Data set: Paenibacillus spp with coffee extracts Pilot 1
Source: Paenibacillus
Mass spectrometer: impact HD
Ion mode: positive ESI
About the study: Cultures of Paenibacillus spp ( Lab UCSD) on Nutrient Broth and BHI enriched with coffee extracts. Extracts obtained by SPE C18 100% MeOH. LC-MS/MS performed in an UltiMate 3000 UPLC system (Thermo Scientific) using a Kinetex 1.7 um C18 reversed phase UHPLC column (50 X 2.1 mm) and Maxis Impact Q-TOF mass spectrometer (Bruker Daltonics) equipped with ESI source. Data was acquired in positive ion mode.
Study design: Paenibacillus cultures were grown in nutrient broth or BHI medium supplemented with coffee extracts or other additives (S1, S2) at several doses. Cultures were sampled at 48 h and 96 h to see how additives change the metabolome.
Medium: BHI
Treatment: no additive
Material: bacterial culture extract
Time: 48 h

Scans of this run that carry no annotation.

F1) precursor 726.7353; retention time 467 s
(685.4365 605) / (686.4405 245) / (687.4417 52) / (709.4841 131) / (709.7363 196) / (709.9866 179) / (710.2415 94) / (710.4930 45) / (723.4932 34) / (723.7404 63) / (723.9963 662) / (724.2474 999) / (724.4983 901) / (724.7495 543) / (725.0005 262)

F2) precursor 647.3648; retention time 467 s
(90.9420 14) / (104.9588 38) / (132.9603 11) / (172.9548 60) / (176.0418 28) / (177.0272 12) / (186.9718 27) / (200.9327 14) / (240.9524 16) / (244.1125 19) / (254.9644 15) / (266.8780 21) / (608.4194 95) / (609.4269 34) / (610.4413 17) / (645.3984 21) / (645.5146 28) / (647.3651 999)

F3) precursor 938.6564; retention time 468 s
(157.0946 20) / (254.9648 26) / (380.2480 21) / (409.2569 46) / (409.7746 21) / (438.2788 37) / (467.2980 29) / (467.8127 19) / (495.3303 18) / (496.3248 36) / (496.8255 32) / (525.3521 32) / (554.3699 32) / (583.3869 38) / (612.4181 34) / (612.9255 22) / (641.4424 28) / (670.4529 24) / (724.2491 18) / (780.5771 20) / (786.5344 18) / (795.5634 18) / (844.5880 21) / (874.5905 18) / (901.1017 20) / (924.0325 18) / (937.0104 23) / (938.6580 999)

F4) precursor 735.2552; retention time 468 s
(228.9662 41) / (240.9475 61) / (254.9656 39) / (380.2333 39) / (438.2879 50) / (473.9762 63) / (496.3267 38) / (519.2563 61) / (554.3676 65) / (583.3860 71) / (583.8912 47) / (612.4127 40) / (612.9265 41) / (641.4359 65) / (679.4628 37) / (691.5116 42) / (699.4765 54) / (723.4749 43) / (723.7460 45) / (723.9979 300) / (724.2456 207) / (724.5055 98) / (724.7383 54) / (731.9939 37) / (733.0955 39) / (733.2944 55) / (733.6992 50) / (735.2542 999)

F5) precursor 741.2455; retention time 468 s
(254.9651 32) / (709.4832 65) / (709.7349 97) / (709.9891 72) / (710.2315 50) / (723.4963 32) / (723.7438 53) / (723.9963 360) / (724.2470 634) / (724.4974 527) / (724.7466 375) / (724.8846 31) / (725.0043 124) / (725.2443 58) / (738.0062 45) / (738.2540 59) / (738.5078 664) / (738.7573 999) / (739.0095 929) / (739.2599 593) / (739.4459 41) / (739.5091 364)

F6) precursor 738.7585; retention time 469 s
(254.9684 23) / (380.2372 26) / (496.3286 24) / (519.2528 41) / (670.9575 25) / (673.4993 24) / (691.5059 28) / (709.4900 45) / (709.7302 83) / (709.9919 67) / (710.2352 36) / (720.7467 42) / (723.4874 40) / (723.7419 36) / (723.9951 412) / (724.2468 771) / (724.4991 605) / (724.7468 369) / (724.9987 167) / (725.2578 50) / (735.0031 140) / (735.2542 688) / (735.5026 561) / (735.7570 396) / (736.0060 213) / (736.2597 77) / (736.5004 73) / (738.7568 999)

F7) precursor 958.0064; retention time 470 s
(117.0611 43) / (175.1093 22) / (240.9539 24) / (467.3073 27) / (505.3283 24) / (525.3436 31) / (554.3703 25) / (583.3839 31) / (612.4147 30) / (612.9114 25) / (641.4355 34) / (641.9422 23) / (642.4321 28) / (670.4711 39) / (670.9489 28) / (699.4750 39) / (699.9872 35) / (724.7362 23) / (780.5569 32) / (781.5623 42) / (938.3282 182) / (938.6573 270) / (938.9932 255) / (939.3278 105) / (939.6436 103) / (939.9953 28) / (940.3342 24) / (958.0042 999)

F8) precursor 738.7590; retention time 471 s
(172.9566 38) / (240.9488 37) / (254.9659 38) / (519.2556 70) / (525.3452 35) / (670.9567 28) / (709.7344 38) / (709.9881 88) / (710.2383 38) / (710.4819 26) / (723.7418 39) / (723.9960 434) / (724.2464 648) / (724.4991 630) / (724.6837 29) / (724.7502 408) / (724.9990 126) / (725.2565 41) / (735.0002 234) / (735.2528 658) / (735.5029 748) / (735.7581 562) / (735.8488 28) / (736.0050 293) / (736.2558 94) / (736.5101 57) / (736.7616 33) / (738.7580 999)

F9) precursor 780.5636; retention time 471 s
(138.0262 44) / (144.0385 18) / (168.0408 36) / (226.0489 20) / (284.0960 19) / (524.3159 145) / (525.3200 46) / (538.3321 109) / (539.3359 23) / (709.9768 22) / (723.9922 22) / (724.2516 41) / (724.4984 33) / (724.7489 28) / (735.2509 38) / (735.5079 37) / (738.5064 36) / (738.7571 56) / (739.0078 30) / (739.2584 37) / (739.5134 27) / (746.2582 23) / (750.0191 20) / (760.5194 22) / (760.7738 36) / (761.0219 21) / (761.2672 18) / (780.5630 999)

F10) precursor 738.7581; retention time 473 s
(254.9655 20) / (435.2855 29) / (496.3247 22) / (496.8271 22) / (497.2863 22) / (519.2545 54) / (525.8510 23) / (691.5092 24) / (709.4887 26) / (709.7373 36) / (709.9893 36) / (710.2321 25) / (720.7482 26) / (723.7443 35) / (723.9973 360) / (724.2469 650) / (724.4982 436) / (724.7478 277) / (724.9968 84) / (725.2484 65) / (725.5050 28) / (735.0054 153) / (735.2546 661) / (735.5032 646) / (735.7551 411) / (736.0054 177) / (736.2603 154) / (738.7568 999)

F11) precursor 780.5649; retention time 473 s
(138.0263 45) / (168.0391 26) / (226.0474 25) / (284.0970 15) / (524.3162 153) / (525.3206 44) / (538.3326 125) / (539.3378 28) / (709.9854 15) / (723.9906 25) / (724.2455 26) / (724.4993 17) / (724.7560 19) / (724.9940 15) / (735.0000 15) / (735.2579 22) / (735.5088 24) / (735.7584 20) / (736.0043 14) / (738.5058 45) / (738.7567 52) / (739.0017 43) / (739.2535 28) / (760.7706 36) / (761.0207 29) / (761.2771 16) / (777.5317 15) / (780.5637 999)

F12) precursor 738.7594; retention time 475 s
(409.2593 29) / (497.2734 25) / (519.2606 33) / (520.2634 33) / (525.3501 35) / (583.3900 23) / (691.5137 24) / (709.4797 27) / (709.7396 25) / (709.9915 47) / (710.2356 27) / (723.7424 41) / (723.9952 387) / (724.2504 638) / (724.4991 556) / (724.7491 325) / (724.9995 109) / (725.2498 60) / (725.4960 27) / (735.0021 114) / (735.2556 622) / (735.5051 635) / (735.6537 24) / (735.7578 342) / (736.0048 228) / (736.2596 99) / (736.4960 36) / (738.7592 999)

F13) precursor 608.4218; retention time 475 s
(104.9600 41) / (123.0079 17) / (156.9616 18) / (158.9403 21) / (166.9807 16) / (172.9543 50) / (175.0079 15) / (176.0410 41) / (184.8663 16) / (186.9719 17) / (228.9622 22) / (240.9496 22) / (254.9678 31) / (311.0998 15) / (606.3864 15) / (608.4194 999)

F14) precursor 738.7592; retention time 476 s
(240.9475 31) / (409.2709 31) / (438.2833 46) / (496.3249 27) / (496.8265 26) / (519.2592 57) / (670.4539 23) / (709.4816 60) / (709.7394 42) / (709.9927 29) / (721.0028 23) / (723.7390 36) / (723.9962 421) / (724.2476 691) / (724.4982 571) / (724.7475 304) / (725.0005 108) / (725.2628 24) / (735.0016 153) / (735.2554 668) / (735.5063 582) / (735.5713 47) / (735.6233 24) / (735.7553 392) / (736.0070 156) / (736.2519 58) / (736.5032 29) / (738.7599 999)

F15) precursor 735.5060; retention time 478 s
(172.9556 61) / (186.9713 36) / (254.9701 30) / (438.2826 50) / (460.2995 30) / (467.3068 43) / (496.3271 72) / (496.8282 42) / (519.2562 101) / (520.2600 51) / (583.3958 47) / (605.4080 31) / (612.4043 41) / (641.4319 46) / (641.9374 37) / (670.4508 36) / (723.4926 32) / (724.0004 241) / (724.2521 365) / (724.5021 199) / (724.7494 103) / (725.0160 31) / (732.5068 44) / (733.0911 53) / (733.2933 35) / (733.4910 76) / (733.6886 59) / (735.5051 999)

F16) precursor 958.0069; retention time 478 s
(240.9502 20) / (351.2144 29) / (409.2577 27) / (429.2715 20) / (438.2762 35) / (496.3242 33) / (525.3381 23) / (525.8502 22) / (554.3715 25) / (583.3970 31) / (612.4143 21) / (641.4305 27) / (724.2469 22) / (724.7431 34) / (757.5164 23) / (780.5598 23) / (910.8648 23) / (914.3715 21) / (921.8727 25) / (923.3550 27) / (938.3187 154) / (938.6614 170) / (938.9901 186) / (939.3237 133) / (939.6588 64) / (939.9922 22) / (956.1308 34) / (958.0071 999)

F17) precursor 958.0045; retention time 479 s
(380.2436 22) / (438.2756 32) / (467.2978 55) / (467.8001 24) / (496.3301 28) / (496.8351 39) / (525.3423 41) / (525.8472 31) / (554.3718 23) / (583.3918 44) / (583.8878 22) / (612.4102 24) / (612.9208 33) / (613.4185 25) / (728.5027 44) / (794.0389 24) / (910.8610 28) / (912.6373 31) / (938.3166 120) / (938.6545 221) / (938.9877 207) / (939.3235 62) / (939.6654 62) / (939.9890 39) / (955.6373 28) / (955.8683 44) / (956.3527 22) / (958.0043 999)

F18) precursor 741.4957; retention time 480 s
(709.4829 48) / (709.7357 69) / (709.9838 62) / (710.2326 40) / (723.9958 425) / (724.2477 559) / (724.4969 499) / (724.7496 250) / (724.9971 166) / (725.2565 99) / (738.0002 40) / (738.2547 84) / (738.5070 607) / (738.7571 999) / (739.0078 879) / (739.2615 496) / (739.5113 358) / (739.7642 130)

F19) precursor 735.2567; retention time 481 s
(244.1450 37) / (380.2339 35) / (409.2526 58) / (438.7872 45) / (474.3088 37) / (496.3248 50) / (513.0098 35) / (519.2569 64) / (525.3451 38) / (532.0229 33) / (554.3702 46) / (583.3910 60) / (583.8997 42) / (670.4580 40) / (723.4928 45) / (723.7540 41) / (723.9972 185) / (724.2454 270) / (724.4973 193) / (724.7427 36) / (725.0062 39) / (728.5002 33) / (731.4888 35) / (731.7462 37) / (733.0904 34) / (733.4872 87) / (733.6956 36) / (735.2531 999)

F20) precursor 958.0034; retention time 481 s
(117.0595 19) / (157.0938 19) / (226.9316 20) / (351.2141 20) / (438.2821 26) / (467.2999 39) / (525.3464 35) / (554.3760 26) / (583.3932 36) / (612.4066 21) / (612.9185 23) / (641.4289 25) / (670.4537 21) / (699.9804 36) / (786.5330 27) / (794.5779 32) / (795.5706 23) / (896.8504 28) / (911.6226 30) / (912.6141 19) / (938.3215 113) / (938.6517 232) / (938.9912 135) / (939.3199 67) / (939.6541 27) / (939.9911 32) / (956.1310 32) / (958.0031 999)

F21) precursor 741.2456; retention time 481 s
(709.4891 52) / (709.7372 68) / (709.9933 48) / (723.7407 43) / (723.9981 412) / (724.2473 544) / (724.4981 515) / (724.7473 310) / (724.9984 177) / (725.2497 45) / (725.5034 46) / (737.9999 61) / (738.2543 97) / (738.5076 593) / (738.7574 999) / (739.0085 913) / (739.2598 549) / (739.5079 237)

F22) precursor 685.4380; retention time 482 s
(90.9397 5) / (104.9587 5) / (619.5255 7) / (685.4376 999)

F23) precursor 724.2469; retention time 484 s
(685.4377 631) / (686.4412 305) / (687.4448 49) / (709.4866 76) / (709.7342 114) / (709.9883 109) / (710.2372 60) / (710.4852 38) / (724.2462 999)

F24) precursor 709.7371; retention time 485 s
(158.9419 24) / (172.9558 19) / (240.9496 18) / (254.9651 29) / (351.2117 20) / (371.2209 22) / (380.2345 27) / (389.2392 25) / (409.2572 21) / (415.9279 18) / (416.2664 22) / (428.2070 19) / (495.2612 21) / (496.3257 43) / (512.6718 22) / (525.3470 38) / (551.3234 70) / (552.3243 25) / (554.3657 23) / (554.8708 25) / (583.3898 19) / (607.3953 69) / (608.4012 21) / (663.4541 75) / (699.4875 29) / (707.0741 19) / (707.4799 48) / (709.7349 999)

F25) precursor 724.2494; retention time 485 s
(172.9555 23) / (554.3711 28) / (583.3947 18) / (685.4385 582) / (686.4411 242) / (687.4449 49) / (709.4867 58) / (709.7381 72) / (709.9866 79) / (710.2394 57) / (710.4934 18) / (724.2481 999)

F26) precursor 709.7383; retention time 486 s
(172.9538 30) / (186.1019 22) / (186.9744 29) / (215.1249 21) / (240.9510 28) / (254.9685 24) / (371.2343 27) / (380.2439 22) / (389.2425 24) / (438.7838 29) / (474.3108 27) / (495.2706 21) / (496.2677 22) / (551.3264 59) / (552.3315 27) / (554.3690 22) / (554.8629 23) / (583.3983 43) / (583.8947 28) / (607.3883 72) / (608.3946 28) / (612.4160 34) / (641.4354 25) / (641.9459 27) / (663.4587 82) / (706.4802 29) / (707.4592 32) / (709.7372 999)

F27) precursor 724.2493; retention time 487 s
(496.3271 29) / (685.4399 627) / (686.4437 271) / (687.4455 46) / (709.4849 65) / (709.7388 90) / (709.9890 64) / (710.2411 58) / (710.4910 25) / (724.2504 999)

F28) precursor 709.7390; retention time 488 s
(158.9390 26) / (226.9332 22) / (240.9501 42) / (254.9648 36) / (371.2270 20) / (380.2314 29) / (409.2651 41) / (416.9436 21) / (438.2890 32) / (438.7896 23) / (454.9603 42) / (487.3193 22) / (495.2645 45) / (496.3219 22) / (519.2582 30) / (525.3522 39) / (551.3292 86) / (552.3395 40) / (607.3839 71) / (608.3820 31) / (612.9143 37) / (663.4531 103) / (664.4576 27) / (669.4569 25) / (695.2709 21) / (707.4571 42) / (709.7395 999)

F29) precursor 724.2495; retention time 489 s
(525.3476 20) / (685.4385 635) / (686.4433 251) / (687.4473 37) / (709.4880 65) / (709.7385 71) / (709.9885 82) / (710.2406 55) / (710.4915 29) / (724.2495 999)

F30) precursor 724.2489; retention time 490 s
(438.2814 29) / (670.4605 20) / (685.4387 648) / (686.4430 258) / (687.4422 52) / (709.4881 53) / (709.7377 77) / (709.9928 56) / (710.2421 35) / (724.2480 999)

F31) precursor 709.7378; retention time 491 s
(90.9402 33) / (104.9583 23) / (172.9541 38) / (175.1087 24) / (254.9671 51) / (351.7197 26) / (352.2231 23) / (380.2362 31) / (409.2533 31) / (435.2815 31) / (438.2763 28) / (447.2823 23) / (467.3088 30) / (493.3130 36) / (495.2710 25) / (525.3569 24) / (525.8452 28) / (551.3320 72) / (552.3256 29) / (553.3244 27) / (607.3938 80) / (608.4019 58) / (612.4222 33) / (663.4572 146) / (664.4622 71) / (670.9722 29) / (707.4955 50) / (709.7387 999)

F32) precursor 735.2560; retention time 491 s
(240.9523 40) / (254.9676 27) / (313.1845 31) / (351.2158 30) / (380.2358 56) / (409.2561 65) / (415.9295 40) / (416.2711 41) / (435.2776 48) / (467.3070 62) / (493.3209 31) / (519.2617 52) / (525.3453 29) / (554.3724 54) / (554.8778 29) / (585.4495 31) / (641.9330 30) / (671.4544 29) / (718.4714 32) / (723.9975 242) / (724.2493 261) / (724.4986 112) / (724.7522 35) / (732.4931 29) / (733.0908 53) / (733.4918 34) / (733.7039 40) / (735.2558 999)

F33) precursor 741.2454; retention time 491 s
(709.7350 30) / (724.0001 266) / (724.2483 515) / (724.4993 434) / (724.7498 297) / (725.0022 118) / (725.2557 57) / (738.0048 69) / (738.2563 92) / (738.5082 614) / (738.7595 999) / (739.0093 927) / (739.2612 463) / (739.5093 242)

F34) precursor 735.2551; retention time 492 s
(176.0417 51) / (254.9614 33) / (351.2177 31) / (380.2336 34) / (389.2378 35) / (409.2635 32) / (415.9340 44) / (435.2798 28) / (438.2834 34) / (496.3209 42) / (519.2597 70) / (525.3475 47) / (583.3946 62) / (585.4468 31) / (612.4173 28) / (641.4370 42) / (641.9336 51) / (642.4361 29) / (670.4684 41) / (723.9968 210) / (724.2459 133) / (724.4999 127) / (724.7484 53) / (731.7482 74) / (733.0859 48) / (733.2917 67) / (733.4879 63) / (735.2548 999)

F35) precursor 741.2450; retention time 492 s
(709.9899 31) / (723.9975 357) / (724.2476 539) / (724.4977 464) / (724.7483 300) / (724.9987 150) / (725.2492 57) / (737.9983 46) / (738.2545 75) / (738.5084 640) / (738.7581 999) / (739.0087 977) / (739.2590 549) / (739.5099 265)

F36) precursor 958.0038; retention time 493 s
(117.0602 23) / (226.9301 47) / (293.1200 27) / (389.2509 31) / (409.2622 26) / (438.7866 24) / (467.3118 34) / (496.3282 72) / (525.3459 40) / (554.3705 28) / (554.8711 31) / (583.3756 26) / (583.8945 29) / (612.4181 40) / (612.9132 43) / (641.4341 35) / (670.4551 25) / (670.9584 29) / (699.9818 22) / (913.3900 25) / (938.3166 62) / (938.3693 28) / (938.6563 157) / (938.9865 45) / (939.3232 72) / (955.1405 22) / (956.1199 27) / (958.0063 999)

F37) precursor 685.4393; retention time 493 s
(685.4389 999)

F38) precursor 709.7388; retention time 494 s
(104.9578 24) / (172.9564 25) / (175.1076 37) / (176.9924 22) / (186.9705 28) / (240.9507 25) / (254.9655 36) / (435.2761 22) / (438.2830 24) / (467.2986 43) / (495.2642 195) / (496.2694 62) / (496.8312 34) / (525.8500 23) / (551.3282 293) / (552.3293 105) / (554.3610 21) / (559.5042 21) / (583.8900 29) / (607.3926 347) / (608.3914 105) / (663.4553 207) / (664.4590 120) / (665.4652 24) / (670.9766 24) / (706.5013 24) / (707.4870 37) / (709.7367 999)

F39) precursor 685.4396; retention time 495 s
(685.4391 999)

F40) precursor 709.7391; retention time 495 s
(99.0461 33) / (104.9592 42) / (186.9709 50) / (254.9659 60) / (268.9835 36) / (313.1862 33) / (326.9875 35) / (409.2563 52) / (467.3062 54) / (467.8062 58) / (473.9718 33) / (495.2629 431) / (496.2648 139) / (525.3510 39) / (551.3267 697) / (552.3303 207) / (553.3296 39) / (554.3712 62) / (563.4597 50) / (607.3924 999) / (608.3929 303) / (609.3959 78) / (663.4556 804) / (664.4605 245) / (665.4604 72) / (670.4583 50) / (707.4879 61) / (709.7379 764)

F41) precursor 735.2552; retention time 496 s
(74.0574 59) / (186.1004 51) / (240.9507 35) / (313.1828 36) / (351.2177 43) / (409.2574 44) / (415.9312 43) / (447.2896 40) / (496.3268 68) / (496.8351 37) / (525.3467 67) / (554.3681 110) / (612.4172 40) / (669.2651 41) / (723.9993 253) / (724.2466 248) / (724.4960 174) / (724.7464 92) / (729.0010 40) / (731.5001 80) / (731.7488 44) / (731.9951 42) / (732.0874 38) / (733.0903 88) / (733.2863 92) / (733.5147 55) / (733.6880 119) / (735.2552 999)

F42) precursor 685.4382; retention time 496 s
(685.4379 999)

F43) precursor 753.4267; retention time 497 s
(88.0756 122) / (685.4377 999) / (686.4402 467) / (687.4431 100) / (735.0091 35) / (735.2495 34) / (735.5054 46) / (735.7555 35) / (738.5025 61) / (738.7576 84) / (739.0082 77) / (739.2581 64) / (749.7656 52) / (750.0143 75) / (750.2637 42)

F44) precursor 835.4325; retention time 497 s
(685.4379 999) / (686.4411 456) / (687.4454 116)

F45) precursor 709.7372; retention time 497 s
(176.0398 33) / (254.9673 48) / (380.2369 39) / (439.1925 96) / (495.2618 436) / (496.2668 77) / (496.3178 35) / (551.3257 810) / (552.3280 233) / (553.3377 56) / (563.4618 74) / (607.3907 999) / (608.3948 370) / (609.4070 80) / (641.4260 30) / (663.4550 828) / (664.4559 357) / (665.4646 83) / (707.4875 32) / (709.7368 767)

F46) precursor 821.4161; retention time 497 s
(158.1269 85) / (685.4384 999) / (686.4417 407) / (687.4429 127) / (819.3074 62) / (819.5561 47) / (819.8086 36)

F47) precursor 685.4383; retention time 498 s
(685.4378 999)

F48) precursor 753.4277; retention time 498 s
(88.0758 93) / (685.4379 999) / (686.4416 456) / (687.4424 120) / (724.2429 30) / (735.2535 45) / (735.5054 38) / (738.5035 34) / (738.7584 59) / (739.0088 65) / (739.2623 38) / (749.7673 67) / (750.0156 55) / (750.2628 45)

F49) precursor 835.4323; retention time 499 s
(685.4385 999) / (686.4407 467) / (687.4446 134)

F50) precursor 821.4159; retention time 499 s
(158.1277 89) / (685.4369 999) / (686.4390 402) / (687.4418 103) / (819.3172 45) / (819.5598 47) / (819.8123 31)

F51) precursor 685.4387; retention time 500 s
(685.4383 999)
